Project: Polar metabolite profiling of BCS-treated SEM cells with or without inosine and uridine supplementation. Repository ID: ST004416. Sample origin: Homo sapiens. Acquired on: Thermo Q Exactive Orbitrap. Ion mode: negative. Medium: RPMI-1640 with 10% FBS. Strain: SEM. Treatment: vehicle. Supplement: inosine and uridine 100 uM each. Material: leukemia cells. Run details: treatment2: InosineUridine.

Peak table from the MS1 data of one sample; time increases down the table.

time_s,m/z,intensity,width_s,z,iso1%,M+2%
666,245.030,2.3e5,19,-,-,-
666,88.965,2.0e5,8,-,-,-
666,154.948,1.6e5,12,-,-,-
666,155.036,1.4e5,18,-,-,-
666,251.077,8.9e4,15,-,-,-
666,150.953,8.0e4,11,-,-,-
666,325.022,7.8e4,11,-,-,-
666,437.038,7.6e4,11,-,-,-
666,173.027,7.5e4,20,-,-,-
666,290.020,7.0e4,6,-,-,-
666,673.075,6.9e4,6,-,-,-
666,343.031,6.8e4,8,-,-,-
666,524.078,5.8e4,11,-,-,-
666,422.998,5.7e4,8,-,-,-
666,189.041,5.3e4,8,-,-,-
666,169.989,4.9e4,25,-,-,-
667,210.973,1.0e6,17,-,-,-
667,281.015,3.6e5,25,-,-,-
667,200.966,3.2e5,18,-,-,-
667,215.057,2.9e5,15,-,-,-
667,209.977,2.5e5,15,-,-,-
667,391.051,2.5e5,33,-,-,-
667,287.953,2.4e5,17,-,-,-
667,282.957,1.5e5,9,-,-,-
667,312.943,1.1e5,14,-,-,-
667,166.976,1.1e5,18,-,-,-
667,88.993,1.1e5,8,-,-,-
667,197.980,1.0e5,21,-,-,-
667,368.994,9.5e4,17,-,-,-
667,269.943,8.6e4,18,-,-,-
667,161.047,7.4e4,34,-,-,-
667,82.961,6.9e4,55,-,-,-
667,211.973,6.3e4,15,-,-,-
667,175.087,5.9e4,44,-,-,-
667,129.093,5.8e4,47,-,-,-
668,288.950,9.3e5,18,-,-,-
668,270.939,3.5e5,19,-,-,-
668,289.949,9.4e4,14,-,-,-
668,400.949,6.8e4,28,-,-,-
668,192.962,6.1e4,12,-,-,-
668,314.946,5.3e4,7,-,-,-
668,306.977,5.0e4,15,-,-,-
668,365.073,4.4e4,9,-,-,-
669,203.021,3.9e5,17,-,-,-
669,288.004,2.5e5,17,-,-,-
669,384.989,1.1e5,18,-,-,-
669,465.982,8.7e4,15,-,-,-
669,348.917,6.7e4,14,-,-,-
669,304.012,5.6e4,12,-,-,-
671,261.073,1.3e5,14,-,-,-
671,366.927,1.2e5,20,-,-,-
671,449.038,7.1e4,25,-,-,-
671,404.028,5.6e4,15,-,-,-
672,439.053,3.3e5,17,-,-,-
672,390.982,2.1e5,46,-,-,-
672,425.094,9.3e4,49,-,-,-
672,270.992,7.4e4,37,-,-,-
672,194.942,5.1e4,11,-,-,-
672,140.000,4.1e4,12,-,-,-
673,87.009,7.3e5,34,-,-,-
673,303.036,2.3e5,23,-,-,-
673,175.034,1.4e5,17,-,-,-
673,509.059,9.6e4,12,-,-,-
673,395.027,7.3e4,31,-,-,-
673,146.026,5.7e4,15,-,-,-
673,101.061,5.3e4,46,-,-,-
673,124.042,4.0e4,5,-,-,-
674,216.910,2.2e5,15,-,-,-
674,208.938,1.1e5,14,-,-,-
674,438.057,8.5e4,18,-,-,-
674,421.042,5.8e4,15,-,-,-
674,178.016,5.5e4,8,-,-,-
674,134.019,5.3e4,11,-,-,-
674,320.062,5.3e4,14,-,-,-
675,439.019,1.0e5,46,-,-,-
675,157.015,1.0e5,63,-,-,-
675,336.327,8.6e4,55,-,-,-
675,441.033,5.7e4,21,-,-,-
675,440.085,5.4e4,11,-,-,-
676,217.036,5.8e5,19,1,10,-
676,411.047,1.9e5,25,-,-,-
676,231.051,8.8e4,26,-,-,-
676,467.048,6.6e4,26,-,-,-
676,465.069,5.3e4,23,-,-,-
678,293.051,6.1e5,21,1,10,-
678,138.972,5.4e5,14,-,-,-
678,272.041,4.3e5,13,1,13,-
678,522.078,8.1e4,27,-,-,-
678,379.007,7.5e4,30,-,-,-
678,237.125,7.4e4,44,-,-,-
678,247.057,7.4e4,13,-,-,-
678,171.104,7.2e4,40,-,-,-
678,154.063,6.1e4,12,-,-,-
678,467.068,4.2e4,8,-,-,-
678,454.091,3.7e4,13,-,-,-
679,408.047,1.2e6,27,-,-,-
679,186.005,8.0e5,19,1,7,-
679,304.982,6.6e5,27,1,11,-
679,492.932,5.5e5,33,1,13,-
679,142.016,3.6e5,19,-,-,-
679,302.966,1.6e5,15,-,-,-
679,98.956,1.5e5,49,-,-,-
679,391.020,1.4e5,12,-,-,-
679,188.021,5.9e4,11,-,-,-
679,124.005,5.8e4,39,-,-,-
679,196.924,5.3e4,21,-,-,-
679,322.078,5.1e4,15,-,-,-
680,217.017,1.9e5,40,-,-,-
680,288.987,1.7e5,30,-,-,-
680,512.094,9.9e4,19,-,-,-
680,493.064,9.0e4,42,-,-,-
680,464.007,6.3e4,15,-,-,-
680,213.079,4.6e4,7,-,-,-
681,410.046,6.6e5,27,-,-,-
681,231.015,1.7e5,20,-,-,-
681,594.926,1.5e5,14,-,-,-
681,191.011,1.3e5,11,-,-,-
681,173.083,6.0e4,8,-,-,-
681,616.910,5.9e4,15,-,-,-
681,513.016,5.1e4,13,-,-,-
681,185.083,4.9e4,7,-,-,-
681,471.099,4.9e4,17,-,-,-
681,435.008,4.0e4,7,-,-,-
682,390.036,8.9e5,30,-,-,-
682,194.928,6.1e5,23,-,-,-
682,513.090,3.1e5,20,1,23,-
682,111.021,2.4e5,23,-,-,-
682,511.074,2.0e5,26,-,-,-
682,495.080,1.1e5,27,-,-,-
682,365.053,1.1e5,19,-,-,-
682,118.006,5.5e4,23,-,-,-
682,566.083,5.0e4,17,-,-,-
682,416.998,4.0e4,17,-,-,-
684,463.003,5.1e5,14,-,-,-
684,112.989,4.4e5,5,-,-,-
684,158.926,1.1e5,23,-,-,-
684,362.084,1.1e5,15,-,-,-
684,522.941,6.6e4,14,-,-,-
684,216.020,6.5e4,8,-,-,-
684,497.078,5.1e4,17,-,-,-
685,402.995,7.2e5,18,1,12,-
685,252.960,2.8e5,19,-,-,-
685,212.990,2.8e5,17,-,-,-
685,392.903,2.5e5,20,-,-,-
685,191.030,1.2e5,20,-,-,-
685,449.074,9.3e4,27,-,-,-
685,416.028,6.3e4,7,-,-,-
685,405.068,5.7e4,8,-,-,-
685,171.068,5.0e4,8,-,-,-
685,565.050,4.8e4,12,-,-,-
685,164.036,4.5e4,15,-,-,-
685,510.078,4.2e4,6,-,-,-
686,365.036,9.9e5,20,1,18,-
686,123.010,4.3e5,25,-,-,-
686,442.017,2.3e5,18,-,-,-
686,78.959,2.0e5,20,-,-,-
686,493.947,1.6e5,7,2,36,-
686,293.997,1.5e5,20,-,-,-
686,305.062,1.5e5,14,-,-,-
686,364.028,1.1e5,15,-,-,-
686,431.014,7.2e4,20,-,-,-
686,373.971,5.1e4,7,-,-,-
686,424.964,5.0e4,13,-,-,-
686,393.067,4.7e4,11,-,-,-
686,603.899,3.6e4,12,-,-,-
687,216.015,1.3e6,20,-,-,-
687,351.057,1.5e5,17,-,-,-
687,261.025,1.1e5,12,-,-,-
687,433.062,9.6e4,30,-,-,-
687,323.029,7.8e4,15,-,-,-
687,193.036,6.7e4,17,-,-,-
687,189.041,5.3e4,21,-,-,-
687,567.065,4.9e4,21,-,-,-
687,156.031,4.7e4,26,-,-,-
687,314.006,4.6e4,18,-,-,-
688,124.018,8.7e5,14,1,6,-
688,333.046,8.2e5,30,-,-,-
688,294.993,6.3e5,20,-,-,-
688,244.046,2.2e5,15,-,-,-
688,331.031,1.0e5,32,-,-,-
688,494.928,8.3e4,32,-,-,-
688,371.974,7.5e4,26,-,-,-
688,269.950,7.0e4,12,-,-,-
688,533.059,6.3e4,12,-,-,-
688,524.078,4.7e4,12,-,-,-
688,320.034,3.6e4,9,-,-,-
690,125.026,4.4e5,23,-,-,-
690,372.971,3.0e5,21,-,-,-
690,526.911,1.7e5,19,-,-,-
690,335.062,1.6e5,62,-,-,-
690,505.064,1.3e5,30,-,-,-
690,602.899,1.2e5,18,-,-,-
690,191.028,1.0e5,17,-,-,-
690,137.037,9.7e4,26,-,-,-
690,277.020,7.6e4,19,-,-,-
690,389.985,6.0e4,19,-,-,-
690,287.041,4.9e4,21,-,-,-
691,233.031,1.5e5,20,-,-,-
691,602.911,8.1e4,18,-,-,-
691,562.985,5.2e4,13,-,-,-
691,483.079,5.1e4,11,-,-,-
691,144.032,4.6e4,21,-,-,-
691,252.915,4.4e4,17,-,-,-
692,379.033,9.1e5,5,-,-,-
692,422.026,7.6e5,5,-,-,-
692,351.038,6.1e5,5,-,-,-
692,375.038,4.0e5,21,-,-,-
692,378.037,2.2e5,5,-,-,-
692,272.992,1.8e5,26,-,-,-
692,175.034,1.2e5,20,-,-,-
692,350.042,1.1e5,5,-,-,-
692,374.041,1.0e5,17,-,-,-
692,537.054,9.3e4,32,-,-,-
692,564.953,8.9e4,20,-,-,-
692,170.995,8.8e4,57,-,-,-
692,394.992,8.6e4,36,-,-,-
692,549.054,6.1e4,19,-,-,-
693,112.989,4.7e5,10,-,-,-
693,310.988,1.7e5,19,-,-,-
693,415.955,1.1e5,17,-,-,-
693,157.015,1.0e5,7,-,-,-
693,347.043,8.5e4,37,-,-,-
693,435.078,6.3e4,37,-,-,-
693,274.003,6.2e4,25,-,-,-
693,74.994,4.2e4,17,-,-,-
694,378.049,9.6e4,14,-,-,-
694,388.966,8.9e4,17,-,-,-
694,423.058,6.6e4,21,-,-,-
694,294.179,6.4e4,19,-,-,-
694,437.924,6.0e4,18,-,-,-
694,461.093,4.7e4,18,-,-,-
695,461.074,4.9e4,20,-,-,-
697,453.089,3.3e5,67,-,-,-
697,277.056,3.2e5,19,-,-,-
697,604.070,1.4e5,14,-,-,-
697,493.934,7.9e4,21,-,-,-
697,146.019,6.4e4,37,-,-,-
697,309.992,6.3e4,8,-,-,-
697,164.029,6.0e4,18,-,-,-
697,124.042,4.7e4,11,-,-,-
697,123.903,4.6e4,8,-,-,-
697,529.955,4.5e4,7,-,-,-
698,321.046,2.6e5,19,-,-,-
698,422.026,2.2e5,5,-,-,-
698,98.967,1.7e5,68,-,-,-
698,169.015,1.1e5,27,-,-,-
698,205.036,9.3e4,13,-,-,-
698,241.036,5.0e4,6,-,-,-
698,398.957,4.7e4,12,-,-,-
698,497.078,4.4e4,12,-,-,-
698,411.060,3.7e4,7,-,-,-
699,112.990,4.2e5,47,-,-,-
699,201.041,3.7e5,15,-,-,-
699,295.885,2.3e5,33,-,-,-
699,174.938,9.8e4,34,-,-,-
699,158.936,7.1e4,11,-,-,-
699,379.007,6.4e4,8,-,-,-
699,210.041,4.5e4,28,-,-,-
699,181.993,4.5e4,23,-,-,-
700,263.041,1.9e5,34,-,-,-
700,297.883,1.8e5,33,-,-,-
700,157.088,7.3e4,32,-,-,-
700,586.992,6.0e4,8,-,-,-
700,119.036,5.9e4,30,-,-,-
700,150.021,5.6e4,34,-,-,-
700,288.975,3.8e4,11,-,-,-
701,189.005,8.6e4,14,-,-,-
701,258.921,6.8e4,18,-,-,-
701,239.020,6.3e4,12,-,-,-
703,344.977,1.3e6,13,1,11,5
703,106.997,1.2e6,7,-,-,-
703,421.062,6.6e5,18,1,16,-
703,359.026,3.1e5,21,-,-,-
703,219.052,9.9e4,18,-,-,-
703,382.965,8.9e4,71,-,-,-
703,185.113,8.7e4,80,-,-,-
703,291.053,5.9e4,13,-,-,-
703,463.018,5.0e4,8,-,-,-
703,112.042,4.2e4,15,-,-,-
704,247.010,1.3e6,14,1,9,-
704,305.052,1.7e5,17,-,-,-
704,189.022,1.6e5,19,-,-,-
704,319.048,1.5e5,21,-,-,-
704,307.031,1.3e5,21,-,-,-
704,274.057,1.1e5,13,-,-,-
704,182.994,1.1e5,20,-,-,-
704,175.018,1.0e5,12,-,-,-
704,381.023,8.3e4,8,-,-,-
704,456.993,7.7e4,14,-,-,-
704,431.047,7.7e4,7,-,-,-
704,171.031,6.3e4,52,-,-,-
704,118.006,6.2e4,8,-,-,-
704,335.026,5.1e4,7,-,-,-
705,99.009,6.7e5,12,1,6,-
705,246.002,1.0e5,9,-,-,-
705,284.268,7.3e4,60,-,-,-
705,171.989,7.0e4,36,-,-,-
705,168.013,5.9e4,6,-,-,-
706,337.041,1.5e6,14,1,13,-
706,485.022,2.9e5,14,-,-,-
706,559.097,2.2e5,15,-,-,-
706,402.011,1.6e5,30,-,-,-
707,88.988,1.2e6,39,-,-,-
707,469.083,1.2e5,18,-,-,-
707,139.005,9.1e4,34,-,-,-
707,288.917,7.3e4,15,-,-,-
707,193.009,6.2e4,43,-,-,-
709,458.902,1.1e6,34,1,21,-
709,297.083,1.2e5,15,-,-,-
710,251.470,7.6e5,25,-,-,-
710,385.062,1.9e5,15,-,-,-
710,484.025,1.6e5,15,-,-,-
710,461.903,1.2e5,21,-,-,-
710,78.959,1.2e5,18,-,-,-
710,515.088,9.4e4,12,-,-,-
711,503.946,5.1e5,25,1,41,-
711,338.989,2.9e5,28,-,-,-
711,87.007,1.1e5,15,-,-,-
712,153.991,7.0e5,5,-,-,-
712,197.972,5.8e5,21,-,-,-
712,197.958,4.2e5,13,-,-,-
712,373.022,2.2e5,17,-,-,-
712,153.947,2.2e5,12,-,-,-
712,96.004,2.0e5,11,-,-,-
712,345.027,1.9e5,13,-,-,-
712,126.987,1.8e5,15,-,-,-
712,94.996,1.4e5,18,-,-,-
712,115.041,1.3e5,19,-,-,-
712,95.014,1.3e5,25,-,-,-
712,153.987,1.2e5,11,-,-,-
712,163.075,1.1e5,170,-,-,-
712,318.047,8.7e4,20,-,-,-
713,96.960,1.7e6,13,-,-,-
713,136.995,9.5e5,19,-,-,-
713,198.000,9.1e5,15,-,-,-
713,349.041,3.7e5,13,-,-,-
713,156.997,2.7e5,15,-,-,-
713,152.998,1.8e5,18,-,-,-
713,252.469,1.4e5,18,-,-,-
713,154.967,1.4e5,11,-,-,-
713,431.046,9.6e4,37,-,-,-
714,85.029,1.2e6,18,-,-,-
714,168.985,1.2e6,32,-,-,-
714,319.031,1.1e6,19,-,-,-
714,107.992,5.1e5,19,-,-,-
714,108.000,5.0e5,21,-,-,-
714,108.993,4.8e5,15,-,-,-
714,73.029,2.0e5,14,-,-,-
714,251.971,2.0e5,25,-,-,-
714,114.021,1.4e5,26,-,-,-
714,82.996,1.2e5,17,-,-,-
714,156.014,9.8e4,31,-,-,-
716,135.988,7.8e5,18,-,-,-
716,460.900,6.2e5,32,-,-,-
716,98.490,3.5e5,17,-,-,-
716,154.982,1.6e5,24,-,-,-
716,276.982,1.4e5,11,-,-,-
717,138.987,7.4e5,24,-,-,-
717,167.990,5.2e5,22,-,-,-
717,357.027,2.5e5,17,-,-,-
717,317.936,1.9e5,24,-,-,-
717,112.014,1.4e5,49,-,-,-
717,200.981,1.1e5,17,-,-,-
718,339.057,1.1e6,14,-,-,-
718,219.969,6.9e5,24,-,-,-
718,421.043,5.8e5,12,-,-,-
718,170.996,1.6e5,19,-,-,-
718,420.047,1.5e5,7,-,-,-
718,286.919,1.4e5,47,-,-,-
718,171.140,1.0e5,22,-,-,-
718,368.966,1.0e5,15,-,-,-
719,154.005,6.6e5,20,-,-,-
719,198.005,6.0e5,8,-,-,-
719,154.003,4.9e5,20,-,-,-
719,154.995,3.8e5,12,-,-,-
719,125.008,3.4e5,20,-,-,-
719,154.006,2.3e5,21,-,-,-
719,449.057,1.9e5,36,-,-,-
719,96.004,1.7e5,8,-,-,-
719,320.034,1.6e5,15,-,-,-
719,273.025,1.5e5,20,-,-,-
719,141.021,1.3e5,67,-,-,-
719,235.943,1.3e5,13,-,-,-
719,112.005,1.2e5,190,-,-,-
720,197.968,5.7e5,11,-,-,-
720,418.962,3.3e5,15,-,-,-
720,153.948,2.3e5,8,-,-,-
720,201.987,2.2e5,19,-,-,-
720,288.036,1.9e5,11,-,-,-
720,307.031,1.8e5,14,-,-,-
720,201.982,1.6e5,19,-,-,-
720,153.985,1.5e5,8,-,-,-
720,110.001,1.3e5,17,-,-,-
720,154.011,1.2e5,9,-,-,-
720,335.062,1.1e5,19,-,-,-
720,148.995,1.1e5,23,-,-,-
720,363.055,8.6e4,12,-,-,-
720,238.979,8.5e4,15,-,-,-
722,197.915,9.2e5,14,-,-,-
722,99.009,7.3e5,25,-,-,-
